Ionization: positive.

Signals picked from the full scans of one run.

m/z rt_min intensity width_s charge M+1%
499.511 15.51 6.1e0 4 - -
101.510 15.52 2.8e1 11 - -
577.547 15.52 1.9e1 6 - -
547.507 15.52 1.2e1 6 - -
533.476 15.52 7.1e0 4 - -
552.560 15.53 3.7e1 13 - -
115.971 15.53 3.3e1 6 - -
570.599 15.53 1.5e1 4 - -
699.700 15.53 7.1e0 4 - -
470.487 15.53 1.0e1 3 - -
522.507 15.54 2.7e1 4 - -
520.485 15.54 2.0e1 6 - -
466.458 15.54 9.1e0 4 - -
615.565 15.54 8.7e0 3 - -
674.671 15.55 1.4e1 7 - -
537.521 15.56 2.2e1 3 - -
508.504 15.56 2.0e1 7 - -
617.600 15.56 1.8e1 7 - -
413.282 15.56 1.2e1 5 - -
710.668 15.56 8.1e0 4 - -
620.625 15.57 3.1e1 10 - -
165.994 15.57 2.5e1 8 - -
616.597 15.57 2.1e1 4 - -
100.960 15.57 1.5e1 13 - -
730.739 15.57 8.9e0 4 - -
113.520 15.57 8.1e0 4 - -
692.683 15.58 1.3e1 4 - -
105.960 15.58 1.1e1 9 - -
644.609 15.59 2.3e1 4 1 57
551.533 15.59 2.2e1 4 - -
525.520 15.59 1.9e1 6 - -
602.579 15.59 2.4e1 6 - -
500.517 15.59 1.1e1 12 - -
484.397 15.59 6.1e0 4 - -
522.511 15.60 2.7e1 6 - -
588.557 15.60 2.6e1 4 - -
117.967 15.60 1.3e1 8 - -
102.095 15.60 1.0e1 3 - -
716.222 15.60 9.9e0 3 - -
672.644 15.61 1.7e1 10 - -
737.669 15.61 4.3e0 4 - -
619.600 15.62 1.9e1 5 - -
609.617 15.62 1.7e1 8 - -
507.269 15.62 8.1e0 4 - -
583.605 15.63 1.0e1 7 - -
490.438 15.63 9.1e0 7 - -
223.997 15.64 3.6e1 4 - -
524.525 15.64 3.1e1 8 - -
102.090 15.64 1.7e1 5 - -
670.643 15.64 1.6e1 5 - -
682.650 15.64 1.4e1 4 - -
666.690 15.64 1.2e1 5 - -
717.724 15.64 9.1e0 4 - -
813.205 15.64 7.1e0 4 - -
207.015 15.64 5.1e0 5 - -
594.598 15.64 3.8e1 3 - -
540.559 15.64 3.3e1 10 - -
407.333 15.64 2.5e1 5 - -
534.504 15.64 2.4e1 7 - -
579.579 15.64 2.4e1 8 - -
114.018 15.64 1.8e1 6 - -
570.498 15.64 1.5e1 5 - -
602.571 15.65 2.7e1 4 1 63
720.734 15.65 9.1e0 5 - -
639.192 15.65 9.1e0 4 - -
580.588 15.66 3.6e1 6 - -
568.583 15.66 3.3e1 13 - -
496.492 15.66 2.3e1 4 - -
593.592 15.66 1.9e1 3 - -
659.626 15.66 1.8e1 7 - -
715.201 15.66 1.7e1 3 - -
158.978 15.66 1.4e1 4 - -
185.985 15.66 1.0e1 4 - -
544.502 15.66 8.1e0 5 - -
469.468 15.66 5.1e0 6 - -
478.449 15.66 5.1e0 4 - -
636.643 15.67 3.0e1 11 - -
650.669 15.67 3.0e1 15 - -
510.502 15.67 2.8e1 4 - -
574.544 15.67 2.5e1 3 - -
165.996 15.67 2.3e1 11 - -
138.983 15.67 2.2e1 3 - -
466.443 15.67 8.9e0 5 - -
526.540 15.68 2.9e1 3 - -
692.711 15.68 1.6e1 7 - -
554.568 15.69 3.2e1 9 - -
508.493 15.69 2.5e1 10 - -
142.992 15.69 2.3e1 6 - -
286.915 15.69 1.6e1 6 - -
171.151 15.69 1.2e1 5 - -
606.598 15.69 3.6e1 5 - -
662.659 15.69 2.6e1 12 - -
644.620 15.69 2.1e1 5 - -
548.526 15.70 3.1e1 4 1 58
581.593 15.70 2.6e1 9 - -
605.588 15.70 2.4e1 4 - -
560.530 15.70 2.1e1 5 - -
525.512 15.70 1.9e1 4 - -
611.639 15.70 1.5e1 4 - -
631.606 15.70 1.3e1 5 - -
693.706 15.70 8.1e0 7 - -
590.573 15.71 3.6e1 14 - -
562.549 15.71 3.1e1 3 - -
510.515 15.71 2.3e1 7 - -
660.646 15.71 2.1e1 4 - -
156.994 15.71 1.4e1 7 - -
244.888 15.71 1.3e1 5 - -
102.131 15.72 2.1e1 11 - -
509.497 15.72 1.3e1 4 - -
684.646 15.72 1.2e1 5 - -
185.120 15.72 8.3e0 4 - -
663.497 15.72 6.1e0 3 - -
550.538 15.73 3.8e1 7 - -
606.608 15.73 3.6e1 6 - -
715.211 15.73 2.0e1 8 - -
682.699 15.73 1.6e1 4 - -
717.698 15.73 9.1e0 3 - -
573.414 15.73 4.1e0 5 - -
186.989 15.74 2.5e1 2 - -
115.970 15.74 2.3e1 6 - -
600.553 15.74 1.7e1 2 - -
628.582 15.74 1.7e1 10 - -
587.562 15.74 1.4e1 6 - -
110.021 15.74 1.3e1 6 - -
114.017 15.74 1.2e1 9 - -
711.660 15.74 6.1e0 3 - -
451.779 15.74 6.1e0 5 - -
646.638 15.75 2.7e1 15 - -
103.960 15.75 2.1e1 4 - -
601.554 15.75 1.4e1 3 - -
568.455 15.75 6.1e0 5 - -
618.597 15.75 3.4e1 10 - -
522.504 15.75 2.8e1 4 - -
512.528 15.75 2.1e1 3 - -
101.011 15.75 1.9e1 5 - -
413.281 15.75 1.7e1 4 - -
842.543 15.75 1.6e1 2 - -
527.541 15.75 1.3e1 8 - -
223.993 15.76 3.5e1 9 - -
546.520 15.76 2.2e1 4 - -
577.561 15.76 2.1e1 6 - -
105.958 15.76 7.1e0 4 - -
688.679 15.77 1.9e1 4 - -
726.717 15.77 1.3e1 3 - -
356.200 15.78 9.1e0 5 - -
614.563 15.79 2.3e1 4 - -
496.487 15.79 2.0e1 10 - -
468.460 15.79 1.4e1 4 - -
673.657 15.79 1.4e1 6 - -
648.646 15.80 3.5e1 8 - -
666.681 15.80 2.1e1 5 - -
523.516 15.80 1.4e1 5 - -
182.191 15.80 1.4e1 3 - -
604.593 15.80 3.8e1 12 - -
634.639 15.80 3.7e1 6 - -
142.995 15.80 2.4e1 6 - -
506.483 15.80 1.7e1 3 - -
656.623 15.80 1.6e1 4 - -
742.689 15.80 7.1e0 3 - -
619.615 15.81 2.5e1 4 - -
577.550 15.81 2.4e1 4 - -
674.659 15.81 1.8e1 3 - -
649.658 15.81 1.7e1 7 - -
112.087 15.81 1.1e1 6 - -
113.517 15.81 6.1e0 6 - -
610.635 15.82 3.1e1 8 - -
588.563 15.83 3.0e1 7 - -
494.482 15.83 1.9e1 6 - -
482.471 15.83 1.4e1 4 - -
518.487 15.83 1.3e1 10 - -
172.991 15.83 7.1e0 5 - -
550.542 15.84 3.8e1 3 - -
562.543 15.84 3.4e1 3 - -
564.552 15.84 3.4e1 6 - -
510.507 15.84 2.9e1 10 - -
548.525 15.84 2.7e1 6 - -
677.685 15.84 1.8e1 8 - -
546.508 15.84 1.8e1 3 - -
507.478 15.84 1.3e1 3 - -
671.638 15.84 1.2e1 4 - -
117.967 15.84 9.1e0 7 - -
565.555 15.85 2.9e1 8 - -
616.583 15.85 2.9e1 14 - -
672.640 15.85 2.1e1 2 - -
657.627 15.85 1.5e1 4 - -
663.660 15.85 1.5e1 5 - -
643.604 15.85 1.3e1 5 - -
485.346 15.85 7.1e0 6 - -
223.997 15.86 3.1e1 4 - -
145.958 15.86 3.0e1 4 - -
618.615 15.86 2.7e1 4 - -
217.116 15.86 1.2e1 4 - -
610.624 15.86 3.4e1 6 - -
674.673 15.86 2.5e1 4 - -
567.578 15.86 2.3e1 9 - -
512.526 15.86 2.0e1 4 - -
138.978 15.86 1.6e1 4 - -
661.664 15.86 1.3e1 6 - -
748.756 15.86 9.1e0 4 - -
256.268 15.86 4.1e0 4 - -
